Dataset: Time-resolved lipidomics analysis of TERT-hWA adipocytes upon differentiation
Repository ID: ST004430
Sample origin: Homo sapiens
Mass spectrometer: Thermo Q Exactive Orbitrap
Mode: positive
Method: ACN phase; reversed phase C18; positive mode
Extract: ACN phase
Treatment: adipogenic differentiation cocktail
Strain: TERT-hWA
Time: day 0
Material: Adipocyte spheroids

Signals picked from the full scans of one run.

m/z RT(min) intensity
370.1290 27.41 1.7e5
327.0784 27.45 1.3e6
354.2856 27.54 3.7e5
393.2897 27.54 2.1e5
314.2693 27.54 2.0e5
284.9615 27.63 1.5e6
286.9586 27.63 1.4e6
255.1595 27.63 3.2e5
475.4156 27.63 1.8e5
403.2332 27.63 1.8e5
371.3161 27.72 7.8e5
262.9130 27.76 2.0e5
297.2426 27.81 3.4e5
330.0089 27.81 3.1e5
331.2028 27.81 2.5e5
328.0119 27.85 3.0e5
420.3197 27.85 1.7e5
372.3198 27.89 2.0e5
280.1628 27.94 1.3e6
288.9556 28.12 4.6e5
251.0471 28.12 4.2e5
273.1850 28.12 3.3e5
361.2225 28.16 3.9e5
330.9003 28.16 1.8e5
318.1915 28.25 2.1e5
265.2166 28.25 2.0e5
369.1255 28.34 6.9e5
304.2486 28.38 7.7e5
478.3901 28.38 3.1e5
251.1857 28.47 6.4e5
545.3401 28.60 3.7e5
289.2741 28.69 2.8e5
468.3904 28.73 3.5e5
272.1860 28.73 2.4e5
259.1908 28.78 5.6e5
271.1156 28.78 2.1e5
264.2537 28.87 2.6e5
424.3639 28.91 3.5e5
764.5752 28.95 2.4e5
331.0025 29.00 9.0e5
482.4060 29.00 5.3e5
399.2298 29.04 3.0e5
614.4847 29.17 2.2e5
300.2022 29.17 1.7e5
283.2635 29.35 5.2e5
398.8880 29.62 1.7e5
255.2322 29.88 2.0e5
294.1552 30.10 2.2e5
342.8691 30.28 2.1e5
369.8882 30.41 1.7e5
267.1958 30.72 3.1e5
327.1418 30.99 2.0e5
466.8757 31.12 1.7e5
512.4167 31.30 3.0e5
483.4095 31.30 1.7e5
570.4587 31.34 3.4e5
330.2196 31.38 2.7e5
329.1576 31.43 1.8e5
287.2220 31.56 4.4e5
553.4601 31.65 7.6e5
441.2983 31.78 3.5e5
415.2731 31.78 1.8e5
267.1207 31.87 1.9e5
412.8538 31.87 1.7e5
336.1290 31.91 2.7e5
284.9105 31.96 3.4e5
269.1364 31.96 2.2e5
275.2585 32.05 2.7e5
299.1470 32.05 1.8e5
285.1313 32.05 1.7e5
410.8568 32.09 2.5e5
311.1470 32.09 2.0e5
309.2041 32.13 2.6e5
291.2533 32.13 2.3e5
350.9875 32.13 2.3e5
600.4689 32.13 1.7e5
335.1257 32.18 1.2e6
251.0005 32.27 2.2e5
383.2046 32.31 7.2e5
478.8446 32.31 2.3e5
425.2153 32.31 2.0e5
281.1736 32.36 1.7e5
393.2988 32.40 3.4e5
437.8758 32.40 1.8e5
546.8321 32.44 1.8e5
301.1414 32.49 2.4e6
348.9905 32.49 2.4e5
340.9292 32.53 5.4e5
272.9418 32.53 4.0e5
408.9169 32.53 3.8e5
311.9295 32.53 2.4e5
420.8856 32.58 9.9e5
352.8979 32.58 8.7e5
488.8733 32.58 8.0e5
556.8608 32.58 6.4e5
624.8482 32.58 5.6e5
299.1106 32.58 5.2e5
692.8355 32.58 4.5e5
476.9045 32.58 4.0e5
760.8230 32.58 4.0e5
255.0590 32.58 3.8e5
379.9170 32.58 3.4e5
447.9047 32.58 3.3e5
326.3786 32.58 3.2e5
544.8921 32.58 3.2e5
422.8823 32.58 3.1e5
515.8925 32.58 3.0e5
354.8948 32.58 2.7e5
896.7971 32.58 2.7e5
583.8799 32.58 2.5e5
490.8701 32.58 2.5e5
558.8577 32.58 2.2e5
612.8795 32.58 2.0e5
651.8672 32.58 2.0e5
269.2096 32.58 2.0e5
964.7845 32.58 1.9e5
362.9264 32.62 1.6e7
430.9142 32.62 1.6e7
498.9017 32.62 1.2e7
566.8892 32.62 8.6e6
294.9391 32.62 8.1e6
634.8766 32.62 6.8e6
702.8640 32.62 5.8e6
770.8514 32.62 4.5e6
838.8388 32.62 3.5e6
906.8263 32.62 2.7e6
974.8140 32.62 1.9e6
736.8576 32.62 1.5e6
1042.8016 32.62 1.4e6
804.8452 32.62 1.2e6
668.8704 32.62 1.2e6
872.8325 32.62 1.0e6
940.8203 32.62 8.1e5
273.1676 32.62 7.0e5
1178.7769 32.62 6.2e5
600.8829 32.62 4.2e5
737.3597 32.62 3.6e5
1076.7955 32.62 3.5e5
703.3659 32.62 3.2e5
771.3531 32.62 3.2e5
765.8374 32.62 3.0e5
669.3718 32.62 3.0e5
907.3282 32.62 3.0e5
805.3467 32.62 2.9e5
1144.7840 32.62 2.9e5
833.8249 32.62 2.6e5
828.8101 32.62 2.6e5
697.8501 32.62 2.4e5
941.3218 32.62 2.4e5
731.8438 32.62 2.3e5
635.3781 32.62 2.2e5
663.8559 32.62 2.1e5
867.8186 32.62 2.1e5
799.8308 32.62 1.8e5
680.8670 32.62 1.8e5
935.8057 32.62 1.7e5
901.8116 32.62 1.7e5
1110.7893 32.66 9.0e5
378.9005 32.66 8.5e5
446.8881 32.66 7.9e5
300.8955 32.66 7.2e5
368.8830 32.66 7.0e5
436.8708 32.66 6.1e5
514.8759 32.66 5.4e5
1008.8078 32.66 5.3e5
504.8586 32.66 5.3e5
310.9130 32.66 5.0e5
582.8631 32.66 4.8e5
324.2172 32.66 4.2e5
572.8466 32.66 3.9e5
650.8506 32.66 3.8e5
640.8340 32.66 3.1e5
351.0996 32.66 3.0e5
873.3343 32.66 2.9e5
718.8382 32.66 2.8e5
839.3405 32.66 2.8e5
708.8210 32.66 2.8e5
812.8321 32.66 2.5e5
317.1152 32.66 2.4e5
844.7945 32.66 2.3e5
846.8265 32.66 2.2e5
786.8259 32.66 1.9e5
807.8226 32.66 1.9e5
880.8197 32.66 1.9e5
773.8288 32.66 1.8e5
778.8383 32.66 1.8e5
914.8148 32.66 1.8e5
854.8135 32.66 1.8e5
948.8071 32.66 1.8e5
710.8508 32.66 1.7e5
776.8074 32.71 2.2e5
271.0332 32.75 1.9e5
